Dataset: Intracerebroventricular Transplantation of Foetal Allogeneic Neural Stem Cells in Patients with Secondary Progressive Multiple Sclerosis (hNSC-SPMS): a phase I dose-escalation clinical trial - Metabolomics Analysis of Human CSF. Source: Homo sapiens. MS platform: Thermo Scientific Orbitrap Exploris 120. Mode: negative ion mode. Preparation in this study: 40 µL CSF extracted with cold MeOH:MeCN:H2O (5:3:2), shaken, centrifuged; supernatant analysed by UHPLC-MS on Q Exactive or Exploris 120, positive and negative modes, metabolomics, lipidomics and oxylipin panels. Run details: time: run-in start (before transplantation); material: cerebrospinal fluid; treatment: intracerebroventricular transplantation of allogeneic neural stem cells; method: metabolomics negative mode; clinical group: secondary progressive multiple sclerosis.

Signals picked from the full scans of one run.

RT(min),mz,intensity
2.95,642.1074,9.4e4
2.95,641.1069,9.4e4
2.95,633.0757,8.5e4
2.95,598.0815,8.3e4
2.95,418.3443,7.3e4
2.95,861.0884,2.4e5
2.95,726.1783,2.0e5
2.95,876.5053,1.0e5
2.95,127.8974,1.0e5
2.95,735.1721,8.3e4
2.95,168.9894,7.3e4
2.95,939.0530,6.5e4
2.96,475.1317,1.0e6
2.96,511.1081,6.5e5
2.96,535.1528,3.5e5
2.96,146.9119,1.7e5
2.96,66.0098,9.2e4
2.96,116.9048,6.8e4
2.96,133.9917,6.8e4
2.96,801.1082,1.3e6
2.96,733.1741,7.5e5
2.96,804.1073,5.2e5
2.96,773.2049,2.9e5
2.96,136.8631,2.7e5
2.96,688.1677,2.1e5
2.96,799.1114,1.1e5
2.96,298.1564,1.1e5
2.96,771.1880,1.1e5
2.96,225.0619,1.0e5
2.96,171.1027,1.0e5
2.96,115.0401,8.9e4
2.96,509.0644,8.6e4
2.96,225.0078,8.2e4
2.96,313.1645,8.1e4
2.96,779.5638,7.4e4
2.96,116.9515,6.8e4
2.97,874.4904,2.3e5
2.97,94.9808,9.9e4
2.97,116.9119,7.9e4
2.97,116.9638,7.5e4
